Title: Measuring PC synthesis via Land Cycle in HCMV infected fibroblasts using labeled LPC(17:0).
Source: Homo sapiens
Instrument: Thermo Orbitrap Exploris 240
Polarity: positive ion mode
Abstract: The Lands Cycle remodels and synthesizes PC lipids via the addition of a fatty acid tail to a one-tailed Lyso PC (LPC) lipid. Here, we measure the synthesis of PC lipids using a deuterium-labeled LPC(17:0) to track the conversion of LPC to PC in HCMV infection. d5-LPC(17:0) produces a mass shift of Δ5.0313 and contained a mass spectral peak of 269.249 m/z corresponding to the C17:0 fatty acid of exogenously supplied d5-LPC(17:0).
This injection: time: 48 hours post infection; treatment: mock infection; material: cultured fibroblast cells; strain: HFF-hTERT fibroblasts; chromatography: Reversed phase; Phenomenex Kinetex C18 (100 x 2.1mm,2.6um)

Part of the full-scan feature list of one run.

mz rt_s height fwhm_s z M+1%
441.355 346 1.1e5 4 - -
617.467 346 7.8e4 7 - -
268.263 347 6.3e4 8 - -
440.359 347 6.2e4 8 - -
419.373 347 6.0e4 4 - -
502.462 347 1.7e5 4 1 43
813.601 347 9.6e4 4 1 51
494.361 347 8.9e4 6 - -
732.518 347 7.8e4 9 - -
823.658 347 6.2e4 4 1 57
616.463 348 2.1e5 6 - -
480.441 348 1.4e5 6 1 43
394.347 348 1.1e5 9 - -
596.525 348 1.1e5 6 1 44
622.444 348 7.8e4 8 - -
703.539 348 7.5e4 5 1 40
706.502 348 7.4e4 4 1 52
586.452 348 7.3e4 21 - -
599.572 348 7.2e4 9 - -
866.693 348 6.6e4 4 - -
618.507 348 6.4e4 7 1 39
684.562 348 5.4e4 4 - -
697.645 348 5.2e4 7 1 55
941.761 349 5.2e5 4 1 64
336.326 349 1.3e5 8 - -
240.269 349 9.5e4 10 - -
628.969 349 7.3e4 3 2 87
719.630 349 6.4e4 9 1 69
679.474 349 9.7e4 7 1 31
325.310 349 7.0e4 6 - -
606.955 350 6.4e4 3 2 59
674.505 351 2.4e5 6 1 37
471.384 351 1.5e5 5 2 61
578.514 351 9.2e4 6 1 52
379.318 351 8.0e4 4 - -
383.316 351 6.4e4 7 - -
462.871 351 5.8e4 5 - -
397.379 352 7.8e4 4 - -
508.919 352 5.8e4 6 - -
648.460 352 1.2e5 8 1 38
